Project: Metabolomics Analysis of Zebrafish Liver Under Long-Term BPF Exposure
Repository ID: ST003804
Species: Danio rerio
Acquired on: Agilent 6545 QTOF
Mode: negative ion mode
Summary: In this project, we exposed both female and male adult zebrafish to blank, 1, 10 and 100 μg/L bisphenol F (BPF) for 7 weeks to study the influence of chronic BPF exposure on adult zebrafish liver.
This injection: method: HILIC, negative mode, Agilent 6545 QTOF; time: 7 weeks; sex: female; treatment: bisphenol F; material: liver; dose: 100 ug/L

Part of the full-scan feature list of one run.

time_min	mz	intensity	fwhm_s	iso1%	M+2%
0.28	325.0	3.0e2	20	-	-
0.36	491.0	3.6e2	12	-	-
0.36	246.0	3.1e2	16	-	-
0.40	129.0	2.7e2	12	-	-
0.53	265.1	2.6e2	9	-	-
0.73	150.0	3.4e2	6	-	-
0.76	210.9	3.4e2	12	-	-
0.81	154.9	3.2e2	11	-	-
0.89	381.2	3.5e2	4	-	-
0.89	150.0	2.7e2	6	-	-
0.91	279.2	3.8e2	8	-	-
0.91	85.0	2.7e2	13	-	-
0.96	447.1	4.0e2	4	-	-
0.96	929.5	3.6e2	4	-	-
0.98	125.9	3.8e2	4	-	-
1.01	221.1	3.6e2	9	-	-
1.04	336.3	3.9e2	6	-	-
1.04	784.5	3.1e2	4	-	-
1.06	223.0	3.8e2	7	-	-
1.06	740.5	3.3e2	7	-	-
1.06	248.1	3.1e2	4	-	-
1.08	778.5	4.0e2	5	-	-
1.08	742.5	3.1e2	4	-	-
1.19	333.1	3.9e2	4	-	-
1.19	85.0	3.7e2	15	-	-
1.19	381.2	3.1e2	6	-	-
1.29	238.1	4.0e2	8	-	-
1.31	125.9	4.0e2	28	-	-
1.32	97.0	3.5e2	24	-	-
1.34	147.0	3.7e2	6	-	-
1.34	173.0	3.1e2	6	-	-
1.36	229.1	3.8e2	7	-	-
1.36	173.0	2.8e2	10	-	-
1.37	105.9	3.1e2	15	-	-
1.44	154.9	2.8e2	10	-	-
1.46	742.4	3.1e2	10	-	-
1.59	198.0	3.7e2	11	-	-
1.59	284.3	2.7e2	6	-	-
1.67	851.6	3.9e2	9	-	-
1.69	804.6	3.8e2	8	-	-
1.71	848.6	3.2e2	9	-	-
1.72	883.5	2.9e2	8	-	-
1.72	834.5	2.6e2	6	-	-
1.75	844.6	3.9e2	10	-	-
1.75	966.0	3.6e2	113	-	-
1.75	99.0	3.0e2	9	-	-
1.77	788.5	3.5e2	8	-	-
1.79	203.9	3.2e2	10	-	-
1.80	497.2	3.2e2	5	-	-
1.80	168.0	3.1e2	11	-	-
1.84	155.0	3.9e2	5	-	-
1.89	101.0	4.0e2	35	-	-
1.90	256.2	3.7e2	25	-	-
2.04	171.1	3.0e2	12	-	-
2.04	560.9	3.0e2	12	-	-
2.05	224.1	3.1e2	14	-	-
2.05	339.2	2.7e2	8	-	-
2.09	672.3	3.7e2	6	-	-
2.09	175.0	2.7e2	7	-	-
2.10	539.3	3.2e2	12	-	-
2.15	323.1	3.5e2	9	-	-
2.24	284.3	3.5e2	27	-	-
2.25	154.9	3.4e2	17	-	-
2.25	73.0	3.3e2	7	-	-
2.29	238.1	2.5e2	11	-	-
2.30	105.9	2.6e2	7	-	-
2.32	339.2	2.7e2	13	-	-
2.35	560.9	3.0e2	28	-	-
2.40	189.0	3.0e2	10	-	-
2.48	220.1	3.5e2	10	-	-
2.52	87.0	3.9e2	4	-	-
2.60	256.2	3.4e2	32	-	-
2.62	188.1	3.5e2	6	-	-
2.70	297.2	3.8e2	20	-	-
2.80	284.3	3.3e2	35	-	-
2.80	340.0	2.8e2	9	-	-
2.90	150.0	3.1e2	22	-	-
2.92	171.1	3.7e2	10	-	-
2.97	297.2	3.8e2	30	-	-
2.97	180.0	3.2e2	13	-	-
2.97	81.0	2.5e2	8	-	-
2.98	336.9	3.9e2	81	-	-
3.00	197.0	3.2e2	17	-	-
3.10	560.9	3.3e2	29	-	-
3.11	123.9	3.4e2	38	-	-
3.11	377.1	3.1e2	14	-	-
3.16	550.1	3.3e2	7	-	-
3.16	243.1	3.0e2	10	-	-
3.20	281.0	3.0e2	11	-	-
3.21	150.0	2.9e2	6	-	-
3.33	99.0	2.8e2	8	-	-
3.40	85.0	2.9e2	13	-	-
3.58	81.0	2.8e2	15	-	-
3.61	966.0	2.7e2	9	-	-
3.63	85.0	2.9e2	11	-	-
3.63	272.9	2.9e2	17	-	-
3.65	403.9	2.7e2	8	-	-
3.79	369.1	3.0e2	10	-	-
3.81	338.0	3.6e2	10	-	-
3.86	73.0	2.7e2	6	-	-
